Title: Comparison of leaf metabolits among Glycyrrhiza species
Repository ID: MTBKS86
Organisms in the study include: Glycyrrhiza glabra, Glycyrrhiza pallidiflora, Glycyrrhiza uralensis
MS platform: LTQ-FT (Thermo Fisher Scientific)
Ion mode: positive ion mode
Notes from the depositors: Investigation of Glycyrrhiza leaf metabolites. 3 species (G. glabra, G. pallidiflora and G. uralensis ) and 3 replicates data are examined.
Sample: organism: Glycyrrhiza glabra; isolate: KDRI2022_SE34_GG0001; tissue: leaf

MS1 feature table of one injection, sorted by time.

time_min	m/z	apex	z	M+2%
37.13	965.474	3.2e4	-	-
37.19	957.484	9.8e4	-	-
37.19	731.347	8.9e4	1	-
37.19	1158.426	4.3e4	-	-
37.19	691.354	3.4e4	-	-
37.19	727.395	2.7e4	-	-
37.24	505.135	1.4e5	-	-
37.24	1072.425	9.7e4	1	-
37.24	957.446	8.4e4	1	-
37.24	380.032	6.9e4	-	-
37.24	891.385	4.7e4	-	-
37.24	893.345	3.7e4	-	-
37.24	1055.398	2.9e4	-	-
37.28	810.416	1.1e5	-	-
37.28	549.161	9.1e4	-	-
37.28	753.261	7.7e4	1	-
37.28	235.178	7.6e4	-	-
37.28	827.398	6.3e4	1	-
37.28	827.427	6.1e4	1	-
37.28	663.229	5.0e4	-	-
37.28	702.273	4.2e4	-	-
37.28	469.354	3.3e4	1	-
37.28	849.426	3.1e4	-	-
37.28	702.294	2.9e4	-	-
37.32	419.129	1.1e5	-	-
37.32	837.215	6.9e4	-	-
37.32	547.145	6.6e4	-	-
37.32	259.097	5.9e4	-	-
37.32	837.245	5.3e4	-	-
37.32	478.265	4.0e4	-	-
37.32	209.564	3.7e4	-	-
37.32	257.081	3.5e4	-	-
37.35	503.191	1.3e5	1	-
37.35	235.181	1.2e5	1	-
37.35	973.502	9.1e4	1	-
37.38	649.250	7.0e4	-	-
37.38	487.196	5.1e4	-	-
37.38	339.178	2.4e4	-	-
37.42	616.309	1.4e5	2	-
37.42	1232.115	7.1e4	-	-
37.42	1231.510	4.9e4	1	-
37.42	1231.574	4.7e4	-	-
37.42	923.501	4.0e4	-	-
37.42	1242.598	3.4e4	-	-
37.47	1105.500	5.3e4	1	-
37.47	379.039	3.2e4	-	-
37.52	562.302	1.3e5	1	-
37.52	580.240	1.2e5	1	-
37.52	527.264	1.1e5	-	-
37.52	585.195	7.3e4	1	-
37.52	365.211	4.5e4	-	-
37.52	929.455	4.0e4	1	-
37.52	929.490	3.9e4	1	-
37.52	839.262	3.2e4	1	-
37.52	956.415	3.2e4	-	-
37.52	373.128	2.5e4	-	-
37.54	775.337	1.3e5	-	-
37.54	235.181	1.2e5	-	-
37.54	592.312	1.1e5	1	-
37.54	399.152	7.3e4	1	-
37.54	394.197	7.0e4	1	-
37.54	308.001	7.0e4	-	-
37.54	380.032	6.9e4	-	-
37.54	943.432	5.3e4	1	-
37.54	1094.534	4.9e4	1	-
37.54	753.356	3.8e4	-	-
37.54	770.342	3.0e4	-	-
37.54	597.268	3.0e4	-	-
37.54	1118.724	3.0e4	-	-
37.54	557.275	2.7e4	-	-
37.54	775.322	2.4e4	-	-
37.57	609.256	5.0e4	-	-
37.57	584.276	3.4e4	-	-
37.57	797.433	3.3e4	-	-
37.57	1058.410	3.2e4	1	-
37.57	564.244	2.9e4	-	-
37.57	1191.580	2.7e4	1	-
37.59	289.071	1.0e5	-	-
37.59	373.184	5.0e4	-	-
37.59	595.370	4.8e4	1	-
37.59	617.351	3.3e4	-	-
37.59	578.297	3.3e4	-	-
37.59	1240.592	3.2e4	1	-
37.59	547.218	2.6e4	-	-
37.59	289.065	2.5e4	-	-
37.61	813.465	8.2e4	1	-
37.61	747.342	8.1e4	1	-
37.61	525.101	6.6e4	-	-
37.61	841.423	5.1e4	1	-
37.61	1005.231	3.2e4	-	-
37.61	614.312	3.0e4	-	-
37.61	813.420	2.6e4	1	-
37.61	714.270	2.5e4	-	-
37.64	742.387	8.6e4	1	-
37.64	1144.409	4.7e4	-	-
37.64	379.039	3.1e4	1	-
37.64	251.559	2.9e4	-	-
37.66	659.310	1.2e5	2	-
37.66	287.055	1.1e5	-	-
37.66	1318.114	5.2e4	1	-
37.66	287.049	3.2e4	-	-
37.66	1339.595	3.1e4	1	-
37.66	1127.383	2.9e4	-	-
37.70	639.338	8.8e4	1	-
37.70	692.353	2.7e4	-	-
37.70	503.192	2.6e4	1	-
37.73	692.386	1.2e5	1	-
37.73	927.496	7.5e4	-	-
37.73	563.176	5.2e4	-	-
37.73	327.152	3.4e4	-	-
37.73	595.179	3.0e4	-	-
37.73	641.311	2.9e4	-	-
37.73	697.309	2.4e4	1	-
37.76	327.160	9.3e4	-	-
37.76	564.338	7.3e4	1	-
37.76	547.312	5.3e4	-	-
37.76	757.233	5.1e4	-	-
37.76	729.332	3.7e4	1	-
37.76	729.355	2.9e4	-	-
37.76	261.108	2.8e4	-	-
37.76	959.523	2.6e4	-	-
37.78	332.186	8.5e4	-	-
37.78	345.170	5.1e4	-	-
37.78	573.175	4.9e4	1	-
37.78	702.307	4.6e4	-	-
37.78	648.285	4.0e4	2	-
37.78	491.209	3.1e4	-	-
37.78	447.129	3.0e4	-	-
37.78	1223.583	3.0e4	-	-
37.78	587.249	2.6e4	-	-
37.80	724.413	7.0e4	1	-
37.80	646.338	6.7e4	1	-
37.80	536.177	6.3e4	1	-
37.80	742.293	4.1e4	1	-
37.80	629.311	3.3e4	-	-
37.80	783.396	2.4e4	-	-
37.82	325.162	5.0e4	-	-
37.82	517.331	4.7e4	-	-
37.82	735.250	4.7e4	1	-
37.82	575.285	4.5e4	-	-
37.82	519.150	3.6e4	-	-
37.82	761.394	3.3e4	-	-
37.82	1215.616	3.3e4	1	-
37.82	592.312	3.2e4	-	-
37.82	633.292	3.1e4	-	-
37.82	285.170	2.8e4	-	-
37.85	252.562	4.6e4	2	-
37.85	836.314	3.6e4	-	-
37.85	819.287	3.0e4	-	-
37.87	943.491	3.6e4	1	-
37.89	648.302	1.2e5	1	-
37.89	613.265	8.4e4	1	-
37.89	257.081	5.0e4	-	-
37.89	1031.175	4.6e4	1	-
37.89	1113.408	4.4e4	1	-
37.89	653.258	4.0e4	-	-
37.89	522.154	3.4e4	-	-
37.92	252.563	1.1e5	-	-
37.92	252.569	6.3e4	2	-
37.92	1031.218	4.7e4	1	-
37.92	522.143	4.5e4	-	-
37.92	1009.196	3.9e4	1	-
37.92	527.098	3.7e4	-	-
37.92	661.286	3.0e4	-	-
37.92	1110.529	2.8e4	-	-
37.92	287.049	2.7e4	-	-
37.92	515.622	2.5e4	-	-
37.94	235.181	1.4e5	1	-
37.94	287.055	7.8e4	-	-
37.94	1085.555	7.0e4	1	-
37.94	309.998	5.8e4	-	-
37.94	683.268	4.3e4	-	-
37.94	625.135	4.2e4	-	-
37.94	957.507	4.1e4	1	-
37.94	678.282	3.4e4	-	-
37.94	584.108	3.3e4	1	-
37.94	379.039	2.6e4	-	-
37.94	589.183	2.4e4	-	-
37.96	569.294	9.2e4	-	-
37.96	643.276	7.9e4	1	-
37.96	380.032	6.4e4	-	-
37.96	783.454	4.5e4	-	-
37.96	549.124	3.7e4	-	-
37.99	827.444	2.7e4	-	-
38.02	1287.601	7.4e4	1	32
38.02	1075.570	3.8e4	1	-
38.05	573.197	1.1e5	1	-
38.05	718.301	1.0e5	1	-
38.05	843.216	7.0e4	-	-
38.05	843.186	6.6e4	1	-
38.05	718.266	2.4e4	-	-
38.13	425.179	5.9e4	-	-
38.13	987.418	4.8e4	1	-
38.13	987.457	4.3e4	-	-
38.13	729.332	2.8e4	-	-
38.13	724.376	2.7e4	-	-
38.15	420.223	1.1e5	-	-
38.15	705.274	7.1e4	1	-
38.15	510.161	6.2e4	-	-
38.15	1104.496	5.2e4	-	-
38.15	1062.543	4.8e4	1	-
38.15	649.250	4.5e4	-	-
38.15	573.263	4.5e4	-	-
38.15	515.116	4.2e4	-	-
38.15	889.377	3.4e4	-	-
38.15	700.318	3.1e4	-	-
38.17	351.151	1.2e5	2	-
38.17	863.275	1.1e5	1	-
38.17	234.098	1.1e5	-	-
38.17	351.158	9.0e4	2	-
38.17	440.123	7.7e4	2	-
38.17	1194.433	6.4e4	-	-
38.17	863.258	5.7e4	-	-
38.17	351.138	4.7e4	2	-
38.17	724.289	4.4e4	-	-
38.17	858.319	3.6e4	-	-
38.17	863.226	3.4e4	1	-
38.17	351.652	3.2e4	-	-
38.17	298.122	2.9e4	-	-
38.17	234.095	2.8e4	-	-
38.17	291.583	2.4e4	-	-
38.20	580.171	1.3e5	2	-
38.20	298.129	1.2e5	-	-
38.20	583.156	8.7e4	-	-
38.20	234.099	7.9e4	-	-
38.20	281.102	4.6e4	-	-
38.20	879.221	4.5e4	1	-
38.20	561.197	4.0e4	-	-
38.20	303.078	3.7e4	-	-
38.20	609.271	3.5e4	1	-
38.20	291.590	3.2e4	-	-
38.20	351.141	3.2e4	2	-
38.20	982.337	3.2e4	-	-
38.20	578.201	2.6e4	-	-
38.22	327.159	5.6e4	1	-
38.22	879.188	5.5e4	1	-
38.22	1437.552	5.4e4	-	-
38.22	605.161	5.1e4	-	-
38.22	599.144	4.9e4	-	-
38.22	345.169	4.1e4	-	-
38.22	234.106	3.6e4	-	-
38.22	698.275	3.5e4	-	-
38.22	478.244	3.3e4	-	-
38.22	367.614	2.9e4	-	-
38.25	533.129	1.3e5	-	-
38.25	752.277	9.8e4	1	-
38.25	757.233	8.3e4	1	-
38.25	1032.372	5.9e4	1	-
38.25	503.192	5.6e4	-	-
38.25	1037.328	4.5e4	-	-
38.25	647.247	4.1e4	-	-
38.25	373.128	3.2e4	-	-
38.25	362.197	3.1e4	-	-
38.25	1087.569	2.8e4	-	-
38.27	508.254	1.3e5	-	-
38.27	655.333	7.5e4	1	-
38.27	642.291	5.5e4	1	-
38.27	713.303	3.9e4	1	-
38.27	673.344	3.6e4	-	-
38.27	493.280	2.5e4	-	-
38.30	843.233	5.5e4	-	-
38.30	713.323	4.2e4	-	-
38.30	631.269	4.1e4	-	-
38.30	838.278	4.1e4	-	-
38.30	513.210	3.9e4	-	-
38.30	708.347	3.8e4	1	-
38.30	583.273	3.7e4	-	-
38.30	708.368	3.4e4	1	-
38.30	821.206	3.0e4	-	-
38.32	235.180	1.2e5	-	-
38.32	740.408	7.9e4	1	-
38.32	561.291	4.0e4	-	-
38.35	589.192	1.3e5	1	-
38.35	745.363	8.6e4	1	-
38.35	700.257	4.4e4	1	-
38.35	513.305	3.4e4	-	-
38.35	792.475	2.7e4	-	-
38.35	797.431	2.5e4	-	-
38.39	657.349	5.3e4	-	-
38.39	715.317	5.0e4	-	-
38.39	710.363	5.0e4	1	-
38.39	675.329	4.6e4	-	-
38.39	710.384	3.4e4	-	-
38.39	346.259	3.3e4	-	-
38.39	706.365	2.9e4	-	-
38.43	995.484	1.3e5	1	-
38.43	716.285	5.6e4	1	-
38.43	486.734	4.7e4	-	-
38.43	486.751	4.1e4	2	-
38.43	485.181	3.3e4	-	-
38.43	486.746	2.7e4	2	-
38.43	379.039	2.6e4	-	-
38.48	563.140	1.1e5	-	-
38.48	371.103	9.6e4	1	-
38.48	741.219	9.3e4	-	-
38.48	569.272	6.4e4	-	-
38.48	503.192	6.3e4	-	-
38.48	529.301	6.0e4	-	-
38.48	371.110	5.6e4	-	-
38.48	353.102	5.1e4	-	-
38.51	702.274	1.2e5	-	-
38.51	550.156	1.2e5	1	-
38.51	555.111	1.1e5	1	-
38.51	702.294	1.1e5	1	-
38.51	266.565	3.0e4	-	-
38.54	533.122	7.9e4	-	-
38.54	1192.528	3.0e4	-	-
38.54	351.144	2.8e4	-	-
38.54	998.477	2.7e4	-	-
38.54	351.153	2.4e4	-	-
38.56	513.210	1.3e5	1	-
38.56	491.228	1.1e5	1	-
38.56	508.237	6.1e4	1	-
38.56	329.175	5.8e4	-	-
38.56	508.248	4.8e4	-	-
38.56	351.214	3.0e4	-	-
38.59	644.321	2.6e4	-	-
38.59	855.399	2.5e4	-	-
38.61	1078.538	1.0e5	1	22
38.64	959.524	8.8e4	1	-
38.64	957.507	7.5e4	1	23
38.64	810.373	3.2e4	-	-
38.64	957.484	2.9e4	-	-
38.68	308.001	7.3e4	-	-
38.68	863.405	6.8e4	-	-
38.68	505.207	6.4e4	-	-
38.68	420.699	3.4e4	-	-
38.72	910.317	9.5e4	1	-
38.72	529.301	8.4e4	1	-
38.72	910.351	7.2e4	-	-
38.72	569.272	6.3e4	1	-
38.72	380.032	6.2e4	-	-
38.72	893.292	5.8e4	1	-
38.72	1094.534	5.6e4	1	-
38.72	893.326	5.3e4	1	-
38.72	420.711	5.1e4	2	-
38.72	378.025	4.3e4	-	-
38.72	564.317	4.0e4	-	-
38.72	577.206	3.9e4	1	-
38.72	756.402	3.4e4	-	-
38.72	511.290	3.2e4	-	-
38.72	1118.724	3.1e4	-	-
38.72	761.358	2.9e4	-	-
38.72	327.158	2.8e4	-	-
38.75	915.272	4.8e4	-	-
38.75	645.291	4.4e4	-	-
38.75	915.307	4.3e4	-	-
38.79	744.281	4.0e4	-	-
38.79	808.470	3.2e4	1	-
38.82	275.092	1.1e5	-	-
38.82	673.344	1.0e5	1	-
38.82	726.356	9.4e4	1	-
38.82	1087.570	8.9e4	1	15
38.82	724.376	8.5e4	1	81
38.82	713.336	8.3e4	1	-
38.82	731.311	7.0e4	1	-
38.82	729.332	6.8e4	1	81
38.82	351.144	6.6e4	-	-
38.82	708.381	5.6e4	1	-
38.82	691.322	3.8e4	-	-
38.82	275.086	3.2e4	-	-
38.82	824.372	2.8e4	-	-
38.82	691.342	2.8e4	1	-
38.85	351.153	6.8e4	-	-
38.85	502.265	6.0e4	-	-
38.85	813.426	3.7e4	1	-
38.85	705.305	2.5e4	-	-
38.87	599.210	1.1e5	1	-
38.87	507.221	4.6e4	-	-
38.87	437.194	3.1e4	-	-
38.90	361.165	7.4e4	1	-
38.90	594.231	6.8e4	1	-
38.90	415.212	3.5e4	-	-
38.92	381.205	3.2e4	-	-
38.95	606.219	1.2e5	1	-
38.95	611.174	7.5e4	1	-
38.95	811.420	4.7e4	-	-
38.95	464.277	2.9e4	-	-
38.95	379.039	2.7e4	-	-
38.98	381.206	1.1e5	1	-
38.98	571.181	4.5e4	1	-
38.98	587.177	4.5e4	-	-
38.98	377.042	3.9e4	-	-
38.98	692.386	3.0e4	1	-
38.98	416.232	3.0e4	-	-
38.98	697.342	2.8e4	-	-
38.98	417.247	2.7e4	-	-
38.98	373.119	2.7e4	-	-
38.98	381.196	2.4e4	-	-
39.03	399.217	5.1e4	-	-
39.03	1125.686	4.6e4	-	-
39.03	447.251	4.4e4	1	-
39.03	432.238	4.3e4	-	-
39.03	464.277	3.6e4	-	-
39.03	413.723	3.6e4	-	-
39.03	414.224	3.3e4	-	-
39.03	413.718	3.2e4	-	-
39.03	849.408	3.1e4	-	-
39.07	729.368	2.9e4	-	-
39.07	724.413	2.9e4	-	-
